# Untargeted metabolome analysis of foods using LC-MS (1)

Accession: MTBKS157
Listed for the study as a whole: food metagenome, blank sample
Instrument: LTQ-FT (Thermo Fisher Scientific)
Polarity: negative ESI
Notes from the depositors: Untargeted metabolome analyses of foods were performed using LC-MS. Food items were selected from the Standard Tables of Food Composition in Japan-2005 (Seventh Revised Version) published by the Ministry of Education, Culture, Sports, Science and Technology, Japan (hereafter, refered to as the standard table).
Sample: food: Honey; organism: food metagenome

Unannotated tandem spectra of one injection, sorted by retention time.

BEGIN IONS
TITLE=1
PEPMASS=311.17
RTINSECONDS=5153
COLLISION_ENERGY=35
249.26 100
293.30 72
182.99 61
183.92 16
311.28 13
267.25 12
266.22 5
197.08 5
243.25 5
170.04 4
END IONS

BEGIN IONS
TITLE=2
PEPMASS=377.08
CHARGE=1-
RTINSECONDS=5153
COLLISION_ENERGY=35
179.07 100
358.87 61
341.23 45
160.96 41
262.97 26
359.57 15
349.03 12
221.13 10
297.45 10
332.35 9
333.17 8
279.49 7
301.08 7
344.34 7
315.21 7
285.19 6
357.20 6
183.22 6
250.34 5
197.05 5
155.10 5
281.03 5
154.11 5
286.93 4
323.17 4
112.95 4
END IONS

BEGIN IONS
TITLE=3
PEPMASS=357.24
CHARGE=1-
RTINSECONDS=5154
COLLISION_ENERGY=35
339.24 100
341.34 23
323.22 9
297.31 7
215.15 6
END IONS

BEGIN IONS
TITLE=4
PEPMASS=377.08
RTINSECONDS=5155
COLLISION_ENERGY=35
179.06 100
161.05 71
359.37 66
333.28 50
341.01 45
285.19 34
250.56 32
344.24 31
262.99 25
281.18 22
153.21 21
220.94 20
358.68 19
332.62 14
349.24 14
323.32 13
201.38 11
142.89 11
321.18 11
308.05 10
330.89 9
287.20 8
217.10 8
119.06 8
298.98 7
305.08 7
112.83 7
246.14 6
311.44 6
313.41 6
194.97 6
177.12 6
303.24 5
301.38 5
367.24 5
199.35 4
END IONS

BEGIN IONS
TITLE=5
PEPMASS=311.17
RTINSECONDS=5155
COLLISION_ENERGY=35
249.34 100
183.04 81
293.30 69
267.27 17
183.96 17
311.28 13
266.25 8
248.70 8
243.32 7
197.06 6
239.19 5
198.14 4
END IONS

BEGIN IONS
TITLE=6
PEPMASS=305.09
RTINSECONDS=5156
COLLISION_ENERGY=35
287.20 100
142.97 58
286.31 44
215.13 37
160.95 35
275.10 27
125.06 26
126.99 24
261.17 21
245.11 18
226.90 14
285.17 14
207.32 14
166.96 10
259.14 10
266.98 9
153.08 9
139.12 8
99.07 8
213.06 8
96.97 7
102.72 7
178.93 7
134.99 7
119.10 7
115.17 7
217.00 7
278.27 7
240.07 6
169.08 6
203.09 6
100.98 6
277.20 6
184.89 6
172.22 6
159.91 5
END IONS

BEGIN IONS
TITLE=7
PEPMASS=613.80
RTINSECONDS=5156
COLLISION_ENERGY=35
595.15 100
567.72 73
569.32 59
596.09 36
614.03 32
415.49 30
389.46 30
403.75 22
549.47 22
367.13 21
542.29 21
457.52 20
316.35 19
577.33 14
578.26 14
450.53 14
333.76 14
545.14 14
309.38 14
551.12 13
570.01 13
525.35 11
482.65 10
503.73 9
301.44 9
325.62 9
372.91 8
425.12 8
582.29 8
248.05 7
559.53 7
590.31 6
335.29 6
459.26 5
327.18 5
227.31 5
END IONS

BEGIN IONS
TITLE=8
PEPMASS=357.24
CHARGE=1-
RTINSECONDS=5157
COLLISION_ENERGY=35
339.24 100
341.30 17
323.37 16
297.10 6
285.37 5
END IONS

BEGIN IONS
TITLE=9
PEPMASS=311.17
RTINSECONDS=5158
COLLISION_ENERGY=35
182.98 100
249.28 84
293.32 79
311.30 22
267.25 19
184.07 15
198.07 11
197.07 8
266.29 7
243.41 6
247.38 4
END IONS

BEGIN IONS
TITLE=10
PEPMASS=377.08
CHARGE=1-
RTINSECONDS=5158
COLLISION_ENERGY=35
179.01 100
341.23 45
359.28 40
161.07 37
262.81 22
340.51 20
358.55 18
330.77 16
285.23 13
333.39 11
323.17 11
221.09 11
377.00 9
304.39 8
257.06 7
357.43 7
345.36 7
293.08 6
343.38 6
251.13 6
261.28 5
317.06 5
118.83 5
143.04 5
305.35 5
339.38 4
331.54 4
287.48 4
172.96 4
END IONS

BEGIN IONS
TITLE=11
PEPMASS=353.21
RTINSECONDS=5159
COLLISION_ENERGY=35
335.26 100
291.23 93
309.20 51
337.18 30
265.23 30
259.24 22
307.16 9
283.37 5
281.30 4
285.36 4
END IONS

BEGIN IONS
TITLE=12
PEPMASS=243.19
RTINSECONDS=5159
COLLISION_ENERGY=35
225.05 100
197.16 63
227.20 40
199.12 33
225.77 22
181.24 14
200.02 10
207.28 9
209.15 8
182.19 5
176.02 5
138.85 5
171.11 4
110.85 4
183.22 4
END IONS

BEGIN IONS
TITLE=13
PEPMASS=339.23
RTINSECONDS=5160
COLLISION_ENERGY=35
321.28 100
182.92 53
323.25 31
293.19 9
295.26 9
184.00 8
197.00 4
END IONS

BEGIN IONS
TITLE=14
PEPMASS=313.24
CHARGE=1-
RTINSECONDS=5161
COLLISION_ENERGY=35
295.29 100
269.27 37
251.35 31
253.12 22
197.21 20
267.29 15
183.24 11
184.91 10
199.23 9
249.15 7
250.25 6
213.20 6
277.36 5
211.15 5
313.14 4
298.12 4
END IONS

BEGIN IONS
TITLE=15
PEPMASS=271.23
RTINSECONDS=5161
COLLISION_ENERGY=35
253.24 100
225.29 42
227.27 40
255.27 29
211.38 25
209.24 13
197.24 12
198.96 10
92.85 9
226.21 7
241.25 7
254.34 7
181.07 7
235.20 6
270.97 5
157.09 4
END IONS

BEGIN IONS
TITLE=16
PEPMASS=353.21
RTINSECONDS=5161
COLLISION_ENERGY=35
335.33 100
291.12 73
309.21 29
337.35 16
265.36 16
259.32 9
307.13 6
END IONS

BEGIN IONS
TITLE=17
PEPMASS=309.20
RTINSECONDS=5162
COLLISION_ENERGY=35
265.20 100
291.22 22
266.15 4
END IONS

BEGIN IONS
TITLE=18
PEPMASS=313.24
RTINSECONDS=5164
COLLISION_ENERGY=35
295.20 100
269.28 34
197.25 29
251.33 22
199.15 16
267.37 12
253.23 12
297.14 10
213.20 7
250.63 7
185.01 7
277.32 5
183.14 5
END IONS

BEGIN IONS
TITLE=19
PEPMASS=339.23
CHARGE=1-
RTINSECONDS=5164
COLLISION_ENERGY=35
321.26 100
182.98 43
323.38 18
295.38 10
271.33 8
293.21 5
184.06 5
END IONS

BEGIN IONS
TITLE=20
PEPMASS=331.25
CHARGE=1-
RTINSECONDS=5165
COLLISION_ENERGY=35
313.32 100
295.27 8
251.28 7
273.03 6
END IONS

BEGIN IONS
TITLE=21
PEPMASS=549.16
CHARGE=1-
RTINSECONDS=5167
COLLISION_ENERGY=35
503.19 100
481.31 15
531.47 13
512.98 12
505.36 8
453.10 8
457.51 7
476.13 7
530.19 6
533.05 5
END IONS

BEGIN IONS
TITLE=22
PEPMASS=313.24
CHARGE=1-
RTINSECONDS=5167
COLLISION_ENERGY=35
295.23 100
251.36 54
197.23 35
269.24 32
253.29 29
199.12 18
185.09 13
183.17 12
267.52 11
241.19 10
184.17 9
313.43 8
265.22 7
250.39 7
266.70 7
169.04 7
186.02 6
297.34 5
255.35 5
95.18 5
212.98 5
259.00 5
270.08 5
293.24 4
END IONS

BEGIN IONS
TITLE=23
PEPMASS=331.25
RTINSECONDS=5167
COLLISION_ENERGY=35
313.25 100
251.41 10
287.26 9
285.11 7
303.07 5
END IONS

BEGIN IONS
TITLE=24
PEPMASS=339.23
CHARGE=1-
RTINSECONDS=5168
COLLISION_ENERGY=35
321.25 100
182.98 36
323.36 29
295.21 8
197.07 7
293.30 6
END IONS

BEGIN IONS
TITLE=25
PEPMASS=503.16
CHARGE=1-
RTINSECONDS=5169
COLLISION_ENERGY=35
323.05 100
178.94 28
341.10 24
413.19 21
458.95 17
161.00 14
475.40 14
442.99 13
484.46 13
281.15 12
262.96 12
485.20 9
454.19 9
456.38 8
412.39 8
221.08 7
467.99 6
457.02 6
287.13 6
419.08 5
466.85 5
159.10 5
381.11 5
425.97 5
330.65 5
301.00 4
386.26 4
201.12 4
459.91 4
END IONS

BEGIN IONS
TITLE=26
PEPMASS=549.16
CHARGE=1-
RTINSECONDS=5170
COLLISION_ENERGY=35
503.22 100
530.96 10
295.06 7
505.26 6
531.65 5
476.97 5
532.40 4
END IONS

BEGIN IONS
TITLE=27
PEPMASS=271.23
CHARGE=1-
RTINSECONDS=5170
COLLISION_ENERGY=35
253.12 100
225.22 58
211.23 33
227.04 23
209.19 8
235.21 8
243.12 8
255.16 5
END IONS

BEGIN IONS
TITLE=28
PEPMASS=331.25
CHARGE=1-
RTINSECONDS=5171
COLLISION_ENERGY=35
313.36 100
269.26 8
179.21 7
285.13 6
295.38 4
END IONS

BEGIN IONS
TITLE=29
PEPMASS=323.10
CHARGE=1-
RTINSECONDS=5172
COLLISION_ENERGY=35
160.99 100
232.98 94
305.13 74
143.03 37
100.98 24
221.10 20
112.96 20
178.88 18
279.27 18
203.00 17
275.14 14
118.98 12
235.16 10
124.99 9
197.03 6
130.87 5
263.03 5
215.06 5
155.09 5
292.82 4
96.91 4
END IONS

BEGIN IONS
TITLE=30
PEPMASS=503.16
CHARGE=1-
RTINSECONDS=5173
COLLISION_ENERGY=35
323.10 100
178.91 63
161.03 41
457.27 29
263.00 26
340.99 25
484.90 22
413.48 16
485.63 12
459.42 11
471.47 10
458.81 9
484.11 9
325.03 9
383.29 8
474.95 8
394.05 8
461.37 6
221.10 6
273.07 5
403.72 5
144.98 5
317.42 4
431.74 4
435.03 4
414.37 4
END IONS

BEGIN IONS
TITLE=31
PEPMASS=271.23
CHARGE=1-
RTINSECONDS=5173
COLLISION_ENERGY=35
253.21 100
225.26 44
227.10 34
211.32 24
209.10 14
255.10 10
251.22 8
243.04 8
235.26 6
100.99 5
181.08 5
271.37 4
END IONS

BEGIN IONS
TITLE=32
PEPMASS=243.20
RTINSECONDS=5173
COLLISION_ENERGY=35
225.09 100
197.17 33
199.12 31
225.78 20
227.12 15
182.98 14
181.31 13
178.89 9
169.38 8
175.01 7
215.22 7
98.97 5
140.83 4
END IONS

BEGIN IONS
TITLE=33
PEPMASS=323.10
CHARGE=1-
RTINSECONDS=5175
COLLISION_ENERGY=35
160.92 100
233.07 92
305.20 59
142.98 40
112.99 38
279.31 31
100.96 29
221.01 25
178.94 24
235.17 16
203.12 15
124.99 9
262.98 8
184.96 7
167.06 6
275.12 6
118.98 6
130.86 5
197.06 4
245.18 4
END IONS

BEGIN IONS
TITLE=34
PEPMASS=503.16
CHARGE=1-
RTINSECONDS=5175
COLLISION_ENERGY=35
323.10 100
178.95 25
457.22 24
160.95 23
263.06 19
341.25 19
400.56 17
454.47 17
221.07 16
485.40 15
413.29 14
280.96 12
449.31 10
443.39 9
327.31 8
151.12 7
459.13 7
431.39 7
484.26 7
389.43 6
461.40 6
277.32 6
498.50 5
368.11 5
475.21 4
END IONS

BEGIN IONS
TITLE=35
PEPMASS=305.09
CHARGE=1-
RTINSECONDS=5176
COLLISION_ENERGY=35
261.25 100
287.27 77
142.96 68
286.22 48
196.98 44
214.95 34
246.82 30
113.01 29
285.32 26
161.00 26
190.92 21
141.00 19
275.09 19
122.76 18
127.04 17
100.96 17
125.09 17
276.86 16
156.95 15
179.02 15
243.46 15
203.08 14
123.97 10
288.92 10
227.26 9
151.04 9
245.09 9
205.26 9
171.22 9
159.03 8
248.56 8
181.21 7
231.22 6
148.71 6
109.00 6
133.01 6
END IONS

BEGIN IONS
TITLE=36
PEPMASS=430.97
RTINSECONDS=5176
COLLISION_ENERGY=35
413.02 100
168.99 70
412.10 38
281.13 33
387.25 30
341.37 29
386.48 26
357.38 20
146.96 16
398.93 15
339.33 14
395.82 14
401.39 13
414.55 12
355.40 12
239.36 11
373.14 11
371.42 10
270.02 9
411.12 9
268.95 8
370.30 8
364.24 7
273.33 7
342.43 7
384.36 7
263.05 7
277.24 7
413.68 7
304.96 6
394.24 5
325.46 5
324.55 5
385.04 5
283.03 5
351.98 5
END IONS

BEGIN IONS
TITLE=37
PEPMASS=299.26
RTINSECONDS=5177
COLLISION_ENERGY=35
281.25 100
253.29 67
282.87 53
237.32 45
255.21 39
263.15 29
254.52 22
202.91 15
284.01 15
199.30 9
257.07 9
225.29 8
193.08 7
279.42 6
214.92 6
171.09 6
209.28 6
239.32 5
238.20 5
251.34 5
269.19 5
END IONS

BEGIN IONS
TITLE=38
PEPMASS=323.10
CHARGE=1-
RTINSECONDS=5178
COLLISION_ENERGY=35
160.99 100
233.11 85
305.18 54
279.25 46
112.96 27
143.04 26
221.11 22
100.89 21
179.03 14
293.04 9
154.92 8
125.02 7
203.11 7
235.01 7
275.12 6
118.96 6
251.25 5
167.00 4
130.90 4
END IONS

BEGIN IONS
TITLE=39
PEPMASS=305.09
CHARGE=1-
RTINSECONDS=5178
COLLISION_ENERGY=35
143.00 100
261.33 79
287.11 76
161.04 35
286.08 33
126.99 26
96.86 24
275.17 23
124.94 22
215.03 17
130.96 16
226.99 16
100.81 15
263.19 15
124.00 13
177.08 12
213.03 11
231.12 10
269.24 10
233.29 10
203.09 9
140.79 9
285.31 8
113.06 7
138.81 7
243.32 7
259.09 7
137.13 6
173.17 6
159.03 6
277.35 5
123.30 5
290.35 5
183.06 4
END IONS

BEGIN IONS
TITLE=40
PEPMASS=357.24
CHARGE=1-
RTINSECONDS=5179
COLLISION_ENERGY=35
339.27 100
341.23 15
323.35 9
297.29 8
313.33 7
271.24 4
285.35 4
END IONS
